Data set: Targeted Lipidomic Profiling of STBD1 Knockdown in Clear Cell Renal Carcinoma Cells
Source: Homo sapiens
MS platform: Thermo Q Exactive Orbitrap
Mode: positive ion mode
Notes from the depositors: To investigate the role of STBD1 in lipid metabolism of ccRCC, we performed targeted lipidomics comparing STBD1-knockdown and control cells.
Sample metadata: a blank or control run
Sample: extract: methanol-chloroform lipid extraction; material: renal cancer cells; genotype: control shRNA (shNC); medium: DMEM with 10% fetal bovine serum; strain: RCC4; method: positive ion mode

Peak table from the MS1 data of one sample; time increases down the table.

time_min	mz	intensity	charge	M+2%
3.52	457.287	1.8e5	1	5
3.52	423.468	1.5e5	1	-
3.52	479.269	7.8e4	1	-
3.52	648.484	3.8e4	3	-
3.55	439.214	1.6e5	-	-
3.55	558.408	1.3e5	1	-
3.55	544.392	5.1e4	1	18
3.55	744.512	4.1e4	2	-
3.55	633.808	3.5e4	3	-
3.55	322.347	3.4e4	-	-
3.57	868.648	1.7e5	2	-
3.57	585.110	8.0e4	3	-
3.57	697.182	3.0e4	3	-
3.60	722.499	3.1e4	2	-
3.63	316.309	3.4e5	2	-
3.63	631.612	4.5e4	1	-
3.63	413.267	3.4e4	-	-
3.63	455.335	3.3e4	1	-
3.63	619.802	2.7e4	-	-
3.63	745.880	2.4e4	-	-
3.63	358.278	2.4e4	-	-
3.63	941.695	2.4e4	2	-
3.66	284.295	4.4e4	1	-
3.66	552.404	3.7e4	1	-
3.66	339.288	3.4e4	-	-
3.66	411.309	2.9e4	-	-
3.66	682.506	2.7e4	3	-
3.66	579.435	2.6e4	3	-
3.68	628.196	2.8e4	-	-
3.71	599.116	2.5e4	-	-
3.74	588.534	2.9e4	1	-
3.74	619.133	2.7e4	3	-
3.74	700.486	2.6e4	2	-
3.77	607.576	2.7e4	1	-
3.77	919.682	2.5e4	2	-
3.80	667.831	3.1e4	3	-
3.83	585.594	7.7e4	1	-
3.83	529.372	2.5e4	1	-
3.85	602.464	9.1e4	1	100
3.88	427.340	5.4e4	1	-
3.88	653.156	2.8e4	3	-
3.88	266.173	2.5e4	-	-
3.91	651.405	1.6e5	1	12
3.91	897.669	1.3e5	2	-
3.91	673.387	9.2e4	1	-
3.91	423.345	8.6e4	1	-
3.91	383.352	7.6e4	-	-
3.91	365.342	3.1e4	-	-
3.91	816.577	3.0e4	1	-
3.91	598.782	3.0e4	-	-
3.91	702.188	3.0e4	3	-
3.91	725.523	2.7e4	2	-
3.91	306.895	2.4e4	-	-
3.91	491.333	2.3e4	-	-
3.94	310.311	4.8e4	1	-
3.94	529.345	2.4e4	1	-
3.94	971.218	2.3e4	-	-
3.97	703.509	3.4e4	2	-
3.97	681.998	2.5e4	-	-
3.99	701.854	3.1e4	-	-
4.05	681.496	3.5e4	-	-
4.05	393.370	2.6e4	-	-
4.08	256.227	7.4e4	-	-
4.08	436.340	6.8e4	1	-
4.08	659.483	4.6e4	2	-
4.08	426.467	4.2e4	-	-
4.08	687.513	4.2e4	1	-
4.08	638.479	3.9e4	-	-
4.08	288.269	2.5e4	-	-
4.08	687.847	2.3e4	3	-
4.10	481.331	4.7e4	-	-
4.10	559.362	4.0e4	-	-
4.10	511.256	3.6e4	-	-
4.10	677.420	3.3e4	1	-
4.10	721.869	2.5e4	-	-
4.10	736.545	2.5e4	-	-
4.10	948.702	2.5e4	2	-
4.13	747.593	2.8e5	1	13
4.13	769.575	1.1e5	1	11
4.13	746.596	6.4e4	-	-
4.13	548.203	3.5e4	-	-
4.13	502.317	3.5e4	-	-
4.13	769.648	3.2e4	-	-
4.13	768.577	2.9e4	-	-
4.13	280.890	2.8e4	-	-
4.13	450.416	2.6e4	-	-
4.13	673.171	2.5e4	-	-
4.13	221.190	2.4e4	-	-
4.13	750.552	2.4e4	3	-
4.13	428.385	2.3e4	-	-
4.13	306.852	2.2e4	3	-
4.16	800.496	5.4e5	1	21
4.16	772.464	2.7e5	1	18
4.16	758.451	2.0e5	1	17
4.16	381.298	1.5e5	1	-
4.16	443.268	6.7e4	1	-
4.16	637.469	4.7e4	2	-
4.16	687.178	3.5e4	1	-
4.16	438.197	2.9e4	-	-
4.16	611.610	2.5e4	1	-
4.16	563.287	2.3e4	-	-
4.18	699.375	5.0e5	1	16
4.18	565.302	3.7e5	1	10
4.18	500.468	3.3e5	1	8
4.18	744.435	1.7e5	1	23
4.18	926.689	1.4e5	2	-
4.18	431.228	1.3e5	1	-
4.18	638.815	3.3e4	3	-
4.21	743.412	2.2e5	-	-
4.21	730.417	1.3e5	1	19
4.21	441.478	9.5e4	1	-
4.21	615.456	5.7e4	2	-
4.21	707.194	3.1e4	-	-
4.21	522.450	3.1e4	-	-
4.21	770.233	2.6e4	-	-
4.24	757.428	2.4e5	-	-
4.26	721.357	4.9e5	1	15
4.26	623.804	1.7e5	3	-
4.26	737.331	1.5e5	1	23
4.26	529.531	6.3e4	1	-
4.26	367.336	6.1e4	1	-
4.26	672.502	4.0e4	3	-
4.26	507.487	3.8e4	1	-
4.26	336.326	3.7e4	-	-
4.29	593.443	5.2e4	2	-
4.29	450.358	4.8e4	1	-
4.29	492.405	3.6e4	-	-
4.29	978.225	2.6e4	2	-
4.32	391.284	5.7e5	1	-
4.32	279.159	1.0e5	1	-
4.32	454.293	9.5e4	1	-
4.32	658.161	2.9e4	-	-
4.32	769.898	2.3e4	-	-
4.35	429.241	4.4e5	1	5
4.35	803.544	1.7e5	1	17
4.37	571.430	4.7e4	2	-
4.40	312.326	6.9e4	1	-
4.43	956.212	1.0e5	-	-
4.43	549.417	3.7e4	2	-
4.43	706.524	3.2e4	3	-
4.45	478.424	1.1e5	1	-
4.45	256.227	4.8e4	-	-
4.45	527.404	3.2e4	2	-
4.45	278.209	2.2e4	-	-
4.48	372.293	1.6e5	1	-
4.48	393.298	3.8e4	1	-
4.51	643.152	1.3e5	3	-
4.51	505.390	2.8e4	2	-
4.51	692.184	2.7e4	3	-
4.56	566.440	3.2e4	-	-
4.56	957.215	2.5e4	-	-
4.59	955.710	9.7e4	-	-
4.59	494.361	2.4e4	1	-
4.59	740.882	2.3e4	-	-
4.65	601.589	6.1e4	-	-
4.67	956.714	6.0e4	-	-
4.67	691.848	3.7e4	-	-
4.67	740.547	2.3e4	-	-
4.70	725.872	3.8e4	3	-
4.70	483.879	3.6e4	-	-
4.70	559.401	3.2e4	-	-
4.70	677.174	3.0e4	-	-
4.70	283.263	2.5e4	-	-
4.70	284.870	2.2e4	-	-
4.70	536.166	2.2e4	-	-
4.73	621.363	5.2e4	-	-
4.73	356.909	4.9e4	-	-
4.73	663.455	3.6e4	-	-
4.73	215.128	3.3e4	-	-
4.73	243.123	3.0e4	-	-
4.73	486.868	2.8e4	-	-
4.73	724.407	2.5e4	-	-
4.73	281.211	2.2e4	-	-
4.75	441.355	5.3e5	1	4
4.75	419.373	1.1e5	1	-
4.75	664.353	9.5e4	-	-
4.75	985.734	7.8e4	-	-
4.75	1279.571	6.9e4	1	-
4.75	654.332	4.4e4	-	-
4.75	453.168	3.7e4	-	-
4.75	252.204	3.6e4	-	-
4.75	264.196	3.4e4	-	-
4.75	436.400	3.1e4	-	-
4.75	738.426	3.0e4	-	-
4.75	322.887	2.8e4	-	-
4.75	316.870	2.8e4	-	-
4.75	432.238	2.7e4	-	-
4.75	217.195	2.6e4	-	-
4.75	789.580	2.6e4	-	-
4.75	639.312	2.4e4	-	-
4.75	243.159	2.3e4	-	-
4.75	298.274	2.3e4	-	-
4.75	325.273	2.2e4	-	-
4.78	694.400	4.7e5	1	10
4.78	1263.597	4.7e5	1	28
4.78	681.367	2.4e5	1	-
4.78	565.248	1.4e5	1	-
4.78	338.093	7.0e4	-	-
4.78	637.305	5.4e4	-	-
4.78	420.885	4.3e4	-	-
4.78	677.508	4.1e4	-	-
4.78	540.026	4.0e4	-	-
4.78	696.311	4.0e4	-	-
4.78	600.436	3.6e4	-	-
4.78	557.807	3.5e4	-	-
4.78	750.048	3.5e4	-	-
4.78	661.238	2.9e4	-	-
4.78	601.390	2.7e4	-	-
4.78	642.238	2.6e4	-	-
4.78	553.804	2.5e4	-	-
4.81	679.364	3.6e5	-	-
4.81	557.562	2.5e5	1	-
4.81	352.108	1.4e5	-	-
4.81	736.447	5.7e4	-	-
4.81	711.280	4.0e4	-	-
4.81	440.217	3.6e4	-	-
4.81	294.888	3.2e4	-	-
4.81	253.180	2.9e4	-	-
4.81	760.228	2.8e4	-	-
4.81	422.303	2.6e4	-	-
4.81	265.003	2.5e4	-	-
4.83	407.386	5.4e5	1	-
4.83	684.204	2.8e4	1	-
4.83	328.256	2.3e4	-	-
4.86	984.730	8.5e4	-	-
4.86	860.667	3.0e4	-	-
4.86	217.105	3.0e4	-	-
4.89	491.458	3.3e4	-	-
4.89	440.446	3.2e4	-	-
4.89	531.450	2.8e4	-	-
4.89	759.895	2.2e4	-	-
4.91	426.467	2.3e5	1	5
4.91	662.498	1.4e5	3	-
4.91	425.198	4.7e4	-	-
4.94	517.356	2.7e5	1	-
4.94	532.392	2.0e5	1	-
4.94	518.376	2.0e5	1	-
4.94	504.360	1.8e5	1	-
4.94	531.372	1.1e5	1	20
4.94	417.255	8.7e4	1	-
4.94	490.345	7.8e4	1	-
4.94	536.327	3.0e4	1	-
4.94	816.641	2.6e4	1	-
4.97	453.229	3.0e5	1	-
4.97	511.274	2.1e5	1	-
4.97	439.214	1.9e5	-	-
4.97	546.408	1.3e5	1	-
4.97	985.232	1.0e5	1	-
4.97	361.192	2.3e4	-	-
5.00	711.196	2.4e4	3	-
5.00	601.588	2.4e4	1	-
5.02	696.855	2.3e4	3	-
5.05	772.616	2.5e4	1	-
5.08	368.426	2.3e5	1	3
5.08	451.499	5.7e4	1	-
5.10	340.358	7.3e4	1	-
5.16	728.590	3.2e4	1	-
5.19	681.847	1.2e5	3	-
5.19	326.342	7.9e4	1	-
5.19	267.765	2.2e4	-	-
5.22	1013.754	5.5e4	2	-
5.25	684.564	3.7e4	1	-
5.28	642.438	8.9e4	1	-
5.28	625.411	5.5e4	1	-
5.28	712.516	2.2e4	-	-
5.31	702.217	2.7e4	-	-
5.31	703.216	2.6e4	-	-
5.33	367.319	7.3e4	1	-
5.33	640.537	5.3e4	1	-
5.33	312.326	4.0e4	-	-
5.36	1042.774	4.1e4	2	-
5.36	606.451	4.0e4	1	-
5.39	701.194	9.8e4	3	-
5.39	385.274	9.3e4	1	-
5.42	596.511	5.6e4	1	-
5.42	613.625	3.2e4	1	-
5.42	630.497	2.4e4	-	-
5.45	889.500	3.3e4	-	-
5.45	546.523	2.3e4	-	-
5.48	884.545	4.9e4	1	-
5.50	371.101	9.3e4	1	21
5.50	509.316	6.8e4	-	-
5.50	867.519	3.3e4	1	-
5.50	546.406	2.7e4	-	-
5.50	560.423	2.5e4	-	-
5.50	911.482	2.5e4	1	-
5.50	538.388	2.4e4	-	-
5.53	487.334	6.1e5	1	5
5.53	360.324	2.5e5	1	-
5.53	588.454	2.5e5	1	8
5.53	574.439	1.4e5	1	-
5.53	451.376	9.9e4	1	-
5.53	552.484	8.9e4	1	-
5.53	350.267	6.5e4	-	-
5.53	849.508	4.2e4	1	-
5.53	340.358	3.5e4	-	-
5.53	558.270	2.6e4	-	-
5.56	406.329	3.2e5	-	-
5.56	321.315	2.2e5	1	-
5.56	340.321	1.6e5	1	-
5.56	226.951	1.6e5	-	-
5.56	411.383	1.5e5	-	-
5.56	422.294	1.1e5	1	-
5.56	282.279	9.4e4	1	-
5.56	220.935	9.3e4	-	-
5.56	679.436	9.0e4	1	-
5.56	278.893	8.2e4	-	-
5.56	720.541	7.2e4	3	-
5.56	424.897	6.3e4	-	-
5.56	355.070	4.4e4	-	-
5.56	393.373	4.2e4	-	-
5.56	350.893	4.1e4	-	-
5.56	621.312	4.0e4	-	-
5.56	311.258	3.5e4	-	-
5.56	701.418	3.5e4	-	-
5.56	488.395	3.4e4	-	-
5.56	600.469	2.7e4	-	-
5.56	490.282	2.6e4	-	-
5.56	303.305	2.6e4	-	-
5.56	276.196	2.4e4	-	-
5.56	1354.787	2.3e4	-	-
5.56	372.347	2.2e4	-	-
5.58	586.469	3.3e5	1	-
5.58	295.957	4.6e4	-	-
5.58	774.566	4.2e4	1	-
5.58	266.173	3.8e4	-	-
5.58	272.945	2.6e4	-	-
5.58	816.575	2.3e4	1	-
5.61	528.499	4.2e5	1	7
5.61	798.565	6.1e4	1	-
5.61	822.563	5.4e4	1	-
5.61	800.581	4.3e4	1	-
5.61	587.393	4.0e4	-	-
5.61	824.580	3.5e4	-	-
5.61	796.548	3.5e4	-	-
5.61	492.885	3.3e4	-	-
5.61	454.499	2.8e4	-	-
5.61	318.301	2.6e4	-	-
5.61	785.604	2.5e4	1	-
5.61	772.550	2.5e4	1	-
5.64	508.458	5.3e4	1	-
5.64	428.385	3.3e4	-	-
5.64	502.317	2.6e4	-	-
5.64	576.419	2.2e4	-	-
5.66	366.323	5.7e4	-	-
5.66	473.266	2.3e4	-	-
5.66	539.533	2.3e4	-	-
5.72	535.518	3.5e4	-	-
5.72	739.889	2.6e4	3	-
5.75	469.510	7.6e4	1	-
5.75	557.563	4.3e4	1	-
5.75	650.476	3.0e4	1	-
5.75	673.529	2.8e4	-	-
5.75	464.432	2.8e4	-	-
5.77	722.534	2.4e4	1	-
5.80	550.482	5.3e4	1	-
5.83	955.571	4.1e5	1	29
5.83	939.597	3.9e5	1	20
5.83	934.642	3.0e5	1	19
5.83	528.499	2.2e5	1	-
5.83	337.274	2.4e4	-	-
5.85	441.298	2.3e4	-	-
5.88	506.455	2.0e5	1	6
5.88	422.303	3.7e4	-	-
5.88	539.552	3.2e4	-	-
5.88	453.168	3.1e4	1	-
5.94	340.358	9.7e4	1	-
5.99	629.620	7.0e4	1	-
6.05	653.442	5.4e5	1	10
6.05	675.424	4.7e5	1	11
6.05	691.398	3.4e5	1	12
6.05	519.369	2.9e5	1	8
6.05	754.562	2.9e5	1	13
6.05	740.547	2.7e5	1	12
6.05	711.495	1.7e5	1	-
6.05	697.479	1.6e5	1	-
6.05	501.358	1.4e5	1	-
6.05	712.515	1.3e5	1	13
6.05	698.503	1.2e5	1	-
6.05	726.531	1.1e5	1	-
6.05	385.295	9.5e4	1	-
6.05	684.484	9.4e4	1	-
6.05	337.347	7.0e4	-	-
6.05	586.541	4.0e4	-	-
6.05	566.455	3.4e4	-	-
6.05	547.520	2.9e4	-	-
6.13	822.484	4.5e4	1	-
6.15	585.594	2.1e5	1	8
6.18	517.345	1.1e5	1	-
6.18	618.466	1.1e5	1	-
6.18	475.299	6.1e4	1	-
6.18	539.327	5.5e4	1	-
6.18	604.450	5.3e4	1	-
6.21	792.576	2.8e4	1	-
6.23	776.581	1.5e5	1	13
6.23	454.499	1.1e5	1	-
6.23	468.478	9.5e4	1	-
6.26	774.566	3.6e4	1	-
6.26	818.592	2.4e4	-	-
6.32	802.596	4.4e4	-	-
